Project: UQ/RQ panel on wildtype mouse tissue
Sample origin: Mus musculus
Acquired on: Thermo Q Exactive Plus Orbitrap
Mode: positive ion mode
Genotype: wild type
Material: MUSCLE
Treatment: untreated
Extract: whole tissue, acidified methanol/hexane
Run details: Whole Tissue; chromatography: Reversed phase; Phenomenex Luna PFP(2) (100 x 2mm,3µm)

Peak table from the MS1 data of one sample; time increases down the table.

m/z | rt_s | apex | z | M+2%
821.589 | 492 | 2.2e4 | - | -
973.740 | 492 | 2.2e4 | - | -
812.618 | 492 | 2.2e4 | - | -
723.501 | 492 | 2.2e4 | - | -
623.377 | 492 | 2.1e4 | - | -
765.517 | 492 | 2.1e4 | - | -
602.603 | 492 | 2.0e4 | - | -
733.557 | 492 | 2.1e4 | 1 | -
904.856 | 493 | 4.1e4 | - | -
769.602 | 493 | 2.8e4 | - | -
672.535 | 493 | 2.2e4 | - | -
916.683 | 493 | 3.3e4 | - | -
955.717 | 493 | 3.0e4 | - | -
629.482 | 493 | 2.9e4 | - | -
838.610 | 493 | 2.8e4 | - | -
821.613 | 493 | 2.7e4 | - | -
970.740 | 493 | 2.2e4 | - | -
905.829 | 493 | 2.1e4 | 1 | -
949.686 | 494 | 5.6e4 | - | -
950.671 | 494 | 3.9e4 | - | -
837.589 | 494 | 3.6e4 | - | -
748.535 | 494 | 2.5e4 | - | -
796.645 | 494 | 2.4e4 | - | -
731.408 | 494 | 2.4e4 | - | -
702.415 | 494 | 2.2e4 | - | -
968.733 | 494 | 2.2e4 | - | -
727.458 | 494 | 2.0e4 | - | -
964.724 | 494 | 2.0e4 | - | -
757.468 | 494 | 3.9e4 | - | -
616.592 | 494 | 3.4e4 | - | -
880.635 | 494 | 3.2e4 | - | -
825.574 | 494 | 3.0e4 | - | -
629.621 | 494 | 2.4e4 | - | -
753.509 | 494 | 2.3e4 | - | -
860.690 | 494 | 2.2e4 | - | -
783.615 | 494 | 2.2e4 | - | -
904.856 | 494 | 3.8e4 | - | -
901.678 | 494 | 3.6e4 | - | -
955.727 | 494 | 3.1e4 | - | -
815.647 | 494 | 2.9e4 | - | -
691.495 | 494 | 2.5e4 | - | -
796.665 | 494 | 2.4e4 | - | -
789.577 | 494 | 2.4e4 | - | -
831.624 | 494 | 2.3e4 | - | -
862.612 | 494 | 2.1e4 | - | -
797.566 | 495 | 2.7e4 | - | -
946.720 | 495 | 2.6e4 | - | -
880.606 | 495 | 2.5e4 | - | -
830.634 | 495 | 2.4e4 | - | -
786.590 | 495 | 2.3e4 | - | -
851.597 | 495 | 2.1e4 | - | -
833.421 | 495 | 2.4e4 | - | -
967.721 | 495 | 2.7e4 | - | -
904.834 | 495 | 4.5e4 | - | -
681.488 | 495 | 4.3e4 | - | -
904.856 | 496 | 4.4e4 | - | -
814.634 | 496 | 3.8e4 | - | -
901.691 | 496 | 3.5e4 | - | -
773.559 | 496 | 3.5e4 | - | -
955.721 | 496 | 3.0e4 | - | -
774.568 | 496 | 2.9e4 | - | -
965.713 | 496 | 2.8e4 | - | -
707.482 | 496 | 2.5e4 | - | -
951.717 | 496 | 4.7e4 | 1 | -
902.675 | 496 | 2.5e4 | - | -
812.617 | 496 | 2.3e4 | - | -
627.595 | 496 | 2.1e4 | - | -
753.492 | 496 | 2.0e4 | - | -
635.435 | 497 | 2.4e4 | - | -
683.436 | 497 | 2.3e4 | - | -
649.450 | 497 | 4.1e4 | - | -
757.445 | 497 | 4.1e4 | - | -
959.711 | 497 | 3.0e4 | - | -
930.682 | 497 | 2.9e4 | - | -
851.577 | 497 | 2.5e4 | - | -
879.607 | 497 | 5.7e4 | 1 | -
787.588 | 497 | 5.3e4 | - | -
953.722 | 497 | 5.1e4 | 1 | -
839.662 | 497 | 4.3e4 | - | -
673.489 | 497 | 4.3e4 | - | -
916.698 | 497 | 4.3e4 | - | -
942.730 | 497 | 4.2e4 | - | -
629.613 | 497 | 3.8e4 | - | -
645.449 | 497 | 3.7e4 | - | -
675.505 | 497 | 3.2e4 | - | -
950.680 | 497 | 3.1e4 | - | -
864.625 | 497 | 3.0e4 | - | -
629.483 | 497 | 2.9e4 | 1 | -
853.595 | 497 | 2.9e4 | 1 | -
771.608 | 497 | 2.8e4 | - | -
796.662 | 497 | 2.8e4 | - | -
786.576 | 497 | 2.5e4 | - | -
705.502 | 497 | 2.5e4 | - | -
661.444 | 497 | 2.5e4 | - | -
833.421 | 497 | 2.4e4 | - | -
761.586 | 497 | 2.3e4 | - | -
706.492 | 497 | 2.3e4 | - | -
758.592 | 497 | 2.1e4 | - | -
650.445 | 497 | 2.1e4 | - | -
733.547 | 497 | 2.0e4 | - | -
831.645 | 497 | 2.0e4 | - | -
947.710 | 497 | 4.0e4 | - | -
605.537 | 497 | 3.9e4 | - | -
969.730 | 497 | 3.5e4 | 1 | -
888.747 | 497 | 3.3e4 | - | -
825.576 | 497 | 3.2e4 | - | -
946.729 | 497 | 3.2e4 | - | -
961.721 | 497 | 3.0e4 | - | -
874.804 | 497 | 2.7e4 | - | -
748.538 | 497 | 2.4e4 | - | -
815.642 | 497 | 2.3e4 | - | -
795.633 | 497 | 2.1e4 | - | -
709.507 | 497 | 4.7e4 | - | -
605.409 | 497 | 3.4e4 | - | -
837.591 | 497 | 3.3e4 | - | -
800.573 | 497 | 2.8e4 | - | -
696.651 | 497 | 2.8e4 | - | -
944.713 | 498 | 3.4e4 | - | -
753.493 | 498 | 2.6e4 | - | -
924.744 | 498 | 5.6e4 | - | -
811.580 | 498 | 3.5e4 | - | -
827.598 | 498 | 2.9e4 | - | -
828.616 | 498 | 2.2e4 | - | -
851.595 | 498 | 2.1e4 | - | -
783.598 | 498 | 2.7e4 | - | -
786.587 | 498 | 2.6e4 | - | -
877.753 | 498 | 2.2e4 | - | -
814.643 | 498 | 2.5e4 | - | -
616.591 | 498 | 3.1e4 | 1 | -
696.658 | 498 | 2.5e4 | - | -
727.467 | 498 | 2.1e4 | - | -
909.281 | 498 | 2.0e4 | - | -
649.448 | 499 | 3.1e4 | - | -
825.587 | 499 | 2.7e4 | - | -
916.692 | 499 | 3.8e4 | - | -
814.637 | 499 | 2.6e4 | - | -
800.577 | 499 | 2.3e4 | - | -
831.626 | 499 | 2.1e4 | - | -
965.716 | 499 | 3.5e4 | - | -
645.456 | 499 | 3.4e4 | - | -
888.767 | 499 | 2.9e4 | - | -
815.644 | 499 | 2.5e4 | - | -
810.552 | 499 | 2.3e4 | - | -
957.702 | 499 | 2.2e4 | - | -
691.495 | 499 | 2.1e4 | - | -
863.636 | 500 | 4.3e4 | - | -
757.468 | 500 | 3.6e4 | - | -
788.605 | 500 | 2.8e4 | - | -
930.681 | 500 | 2.7e4 | - | -
880.635 | 500 | 2.7e4 | - | -
604.618 | 500 | 2.1e4 | - | -
900.762 | 501 | 5.8e4 | - | -
942.741 | 501 | 3.7e4 | - | -
793.553 | 501 | 3.5e4 | - | -
944.725 | 501 | 3.3e4 | - | -
827.610 | 501 | 3.2e4 | 1 | -
880.608 | 501 | 3.1e4 | - | -
788.596 | 501 | 2.7e4 | - | -
825.572 | 501 | 2.7e4 | - | -
796.645 | 501 | 2.2e4 | - | -
707.474 | 501 | 2.2e4 | - | -
661.448 | 501 | 2.1e4 | - | -
844.706 | 501 | 2.1e4 | - | -
633.444 | 501 | 2.1e4 | - | -
733.555 | 501 | 2.0e4 | - | -
814.639 | 501 | 3.1e4 | 1 | -
811.586 | 501 | 3.3e4 | - | -
675.509 | 501 | 2.3e4 | - | -
830.628 | 501 | 2.2e4 | - | -
818.598 | 501 | 2.2e4 | - | -
631.469 | 501 | 2.1e4 | - | -
955.730 | 502 | 2.7e4 | - | -
902.699 | 502 | 2.3e4 | - | -
889.669 | 502 | 5.6e4 | - | -
901.734 | 502 | 3.5e4 | - | -
874.806 | 502 | 2.7e4 | - | -
797.565 | 502 | 2.5e4 | - | -
761.576 | 502 | 2.3e4 | - | -
880.754 | 502 | 2.2e4 | - | -
683.442 | 502 | 2.1e4 | - | -
723.505 | 502 | 2.0e4 | - | -
616.592 | 502 | 3.4e4 | - | -
928.725 | 502 | 3.3e4 | - | -
846.622 | 502 | 2.3e4 | - | -
755.574 | 502 | 2.2e4 | - | -
609.357 | 502 | 2.1e4 | - | -
672.518 | 502 | 2.1e4 | - | -
838.598 | 502 | 2.0e4 | - | -
927.717 | 502 | 5.5e4 | - | -
645.447 | 502 | 2.8e4 | - | -
800.569 | 502 | 2.3e4 | - | -
677.472 | 503 | 2.7e4 | - | -
812.614 | 503 | 2.1e4 | - | -
661.447 | 503 | 2.1e4 | - | -
796.659 | 503 | 2.2e4 | - | -
696.661 | 503 | 2.5e4 | - | -
957.712 | 503 | 2.9e4 | - | -
753.494 | 503 | 2.2e4 | - | -
666.464 | 503 | 2.1e4 | - | -
798.668 | 503 | 2.0e4 | - | -
901.717 | 504 | 3.5e4 | - | -
853.589 | 504 | 2.4e4 | - | -
955.732 | 504 | 2.1e4 | - | -
949.685 | 504 | 5.2e4 | - | -
839.661 | 504 | 5.1e4 | - | -
709.508 | 504 | 5.0e4 | - | -
773.563 | 504 | 4.9e4 | - | -
929.688 | 504 | 4.8e4 | - | -
649.449 | 504 | 4.3e4 | - | -
916.692 | 504 | 4.3e4 | - | -
757.468 | 504 | 3.9e4 | - | -
947.712 | 504 | 3.9e4 | - | -
827.606 | 504 | 3.8e4 | 1 | -
903.647 | 504 | 3.8e4 | 1 | -
837.584 | 504 | 3.4e4 | - | -
969.728 | 504 | 3.4e4 | 1 | -
671.469 | 504 | 3.4e4 | - | -
833.438 | 504 | 3.2e4 | - | -
965.732 | 504 | 3.1e4 | - | -
770.621 | 504 | 3.1e4 | - | -
967.701 | 504 | 3.1e4 | - | -
829.627 | 504 | 3.0e4 | - | -
810.560 | 504 | 3.0e4 | - | -
847.631 | 504 | 3.0e4 | - | -
803.612 | 504 | 2.9e4 | - | -
793.569 | 504 | 2.6e4 | - | -
731.409 | 504 | 2.6e4 | - | -
769.610 | 504 | 2.4e4 | - | -
771.606 | 504 | 2.4e4 | - | -
683.447 | 504 | 2.4e4 | - | -
862.605 | 504 | 2.3e4 | - | -
674.499 | 504 | 2.2e4 | - | -
602.609 | 504 | 2.2e4 | - | -
973.735 | 504 | 2.1e4 | 1 | -
757.446 | 504 | 3.9e4 | - | -
840.683 | 504 | 3.8e4 | - | -
961.715 | 504 | 2.8e4 | - | -
675.510 | 504 | 2.8e4 | - | -
955.717 | 504 | 2.6e4 | - | -
861.607 | 504 | 2.3e4 | - | -
695.487 | 504 | 2.1e4 | - | -
874.806 | 504 | 2.4e4 | - | -
900.767 | 504 | 4.7e4 | - | -
825.595 | 504 | 2.6e4 | - | -
761.584 | 504 | 2.5e4 | - | -
758.590 | 504 | 2.3e4 | - | -
691.497 | 504 | 2.2e4 | - | -
727.471 | 504 | 2.2e4 | - | -
927.721 | 504 | 5.4e4 | - | -
645.455 | 504 | 3.4e4 | - | -
811.576 | 504 | 3.3e4 | - | -
737.541 | 504 | 2.5e4 | - | -
827.595 | 505 | 3.0e4 | - | -
815.650 | 505 | 2.9e4 | 1 | -
948.714 | 505 | 2.3e4 | - | -
977.705 | 505 | 2.1e4 | - | -
762.564 | 505 | 2.1e4 | - | -
749.534 | 505 | 2.0e4 | - | -
879.607 | 506 | 5.3e4 | 1 | -
699.408 | 506 | 2.9e4 | - | -
851.590 | 506 | 2.4e4 | - | -
901.715 | 506 | 2.4e4 | - | -
926.733 | 506 | 5.3e4 | - | -
969.740 | 506 | 3.4e4 | - | -
675.501 | 506 | 3.3e4 | - | -
954.736 | 506 | 3.2e4 | - | -
901.693 | 506 | 3.1e4 | - | -
946.722 | 506 | 3.1e4 | - | -
817.605 | 506 | 3.0e4 | - | -
655.486 | 506 | 2.3e4 | - | -
874.778 | 506 | 2.2e4 | - | -
823.585 | 506 | 2.1e4 | - | -
671.463 | 506 | 3.3e4 | - | -
829.626 | 506 | 3.0e4 | - | -
888.737 | 506 | 2.7e4 | - | -
853.594 | 506 | 2.4e4 | - | -
786.587 | 506 | 2.4e4 | - | -
797.652 | 506 | 2.3e4 | - | -
753.496 | 506 | 2.2e4 | - | -
705.511 | 506 | 2.2e4 | - | -
777.574 | 506 | 2.1e4 | - | -
962.718 | 506 | 2.1e4 | - | -
811.580 | 507 | 3.3e4 | - | -
833.594 | 507 | 2.1e4 | - | -
963.726 | 507 | 2.7e4 | 1 | 91
659.532 | 507 | 2.4e4 | - | -
863.628 | 507 | 5.6e4 | - | -
839.665 | 507 | 5.1e4 | - | -
879.604 | 507 | 4.9e4 | - | -
701.413 | 507 | 4.2e4 | - | -
903.651 | 507 | 3.7e4 | - | -
843.688 | 507 | 3.6e4 | - | -
605.410 | 507 | 3.6e4 | - | -
946.734 | 507 | 3.2e4 | - | -
967.702 | 507 | 3.0e4 | - | -
688.528 | 507 | 3.0e4 | - | -
693.473 | 507 | 2.7e4 | - | -
699.396 | 507 | 2.5e4 | - | -
930.678 | 507 | 2.4e4 | - | -
689.485 | 507 | 2.4e4 | - | -
761.578 | 507 | 2.4e4 | - | -
968.726 | 507 | 2.3e4 | - | -
659.515 | 507 | 2.3e4 | - | -
853.724 | 507 | 2.3e4 | - | -
777.577 | 507 | 2.2e4 | - | -
880.756 | 507 | 2.1e4 | - | -
716.556 | 507 | 2.0e4 | - | -
786.592 | 507 | 2.0e4 | - | -
621.435 | 507 | 4.8e4 | - | -
785.568 | 507 | 3.6e4 | - | -
955.726 | 507 | 3.2e4 | 1 | -
629.481 | 507 | 3.0e4 | 1 | 61
843.698 | 507 | 2.9e4 | - | -
793.557 | 507 | 2.9e4 | - | -
753.506 | 507 | 2.7e4 | - | -
959.717 | 507 | 2.7e4 | 1 | 92
803.611 | 507 | 2.6e4 | - | -
671.467 | 507 | 2.5e4 | - | -
847.634 | 507 | 2.3e4 | - | -
661.446 | 507 | 2.1e4 | 1 | -
757.445 | 508 | 2.7e4 | - | -
723.501 | 508 | 2.3e4 | - | -
672.535 | 508 | 2.2e4 | - | -
750.523 | 508 | 2.2e4 | - | -
788.605 | 508 | 2.9e4 | - | -
851.583 | 508 | 2.1e4 | - | -
683.432 | 509 | 2.2e4 | - | -
926.742 | 509 | 4.5e4 | - | -
967.695 | 509 | 3.0e4 | - | -
817.597 | 509 | 2.5e4 | - | -
645.455 | 509 | 2.5e4 | - | -
929.690 | 509 | 5.0e4 | - | -
906.654 | 509 | 4.4e4 | - | -
926.728 | 509 | 4.2e4 | - | -
648.475 | 509 | 2.5e4 | - | -
789.602 | 509 | 2.4e4 | - | -
860.695 | 509 | 2.0e4 | - | -
821.610 | 509 | 2.0e4 | - | -
675.497 | 509 | 3.1e4 | - | -
901.681 | 509 | 3.3e4 | - | -
605.406 | 509 | 3.0e4 | - | -
959.706 | 509 | 2.5e4 | - | -
699.410 | 509 | 2.5e4 | - | -
829.629 | 509 | 2.3e4 | - | -
770.632 | 509 | 2.2e4 | - | -
786.583 | 510 | 2.4e4 | - | -
810.552 | 510 | 2.4e4 | - | -
753.497 | 510 | 2.4e4 | - | -
877.741 | 510 | 2.3e4 | - | -
880.631 | 510 | 2.2e4 | - | -
793.571 | 510 | 2.5e4 | - | -
902.686 | 511 | 2.9e4 | - | -
847.634 | 511 | 2.7e4 | - | -
965.728 | 511 | 2.5e4 | - | -
879.602 | 511 | 5.7e4 | 1 | -
817.605 | 511 | 3.6e4 | - | -
788.603 | 511 | 3.3e4 | - | -
800.575 | 511 | 3.3e4 | - | -
829.616 | 511 | 3.1e4 | - | -
957.712 | 511 | 3.1e4 | - | -
930.679 | 511 | 3.0e4 | - | -
836.573 | 511 | 2.8e4 | - | -
815.645 | 511 | 2.7e4 | - | -
609.357 | 511 | 2.4e4 | - | -
733.547 | 511 | 2.3e4 | - | -
755.567 | 511 | 2.3e4 | - | -
633.432 | 511 | 2.3e4 | - | -
729.530 | 511 | 2.3e4 | - | -
904.639 | 511 | 2.1e4 | - | -
624.582 | 511 | 2.1e4 | - | -
745.517 | 511 | 2.0e4 | - | -
796.536 | 511 | 2.3e4 | - | -
757.467 | 511 | 3.6e4 | - | -
809.561 | 511 | 2.5e4 | - | -
727.463 | 511 | 2.3e4 | 1 | -
949.674 | 511 | 5.8e4 | - | -
955.727 | 511 | 3.4e4 | - | -
900.795 | 511 | 2.8e4 | - | -
825.589 | 511 | 2.6e4 | - | -
830.630 | 511 | 2.2e4 | - | -
701.400 | 511 | 5.5e4 | - | -
813.611 | 511 | 5.2e4 | - | -
773.568 | 511 | 4.3e4 | - | -
811.580 | 511 | 4.2e4 | - | -
657.513 | 511 | 3.5e4 | - | -
671.474 | 511 | 3.4e4 | - | -
770.625 | 511 | 3.1e4 | - | -
658.510 | 511 | 3.1e4 | - | -
833.438 | 511 | 3.0e4 | - | -
639.412 | 511 | 2.9e4 | - | -
608.577 | 511 | 2.6e4 | - | -
655.491 | 511 | 2.6e4 | - | -
623.377 | 511 | 2.3e4 | 1 | -
798.655 | 511 | 2.2e4 | - | -
874.781 | 511 | 2.1e4 | - | -
926.727 | 512 | 5.4e4 | - | -
859.692 | 512 | 5.3e4 | - | -
673.488 | 512 | 5.0e4 | - | -
757.444 | 512 | 4.7e4 | - | -
952.705 | 512 | 4.7e4 | - | -
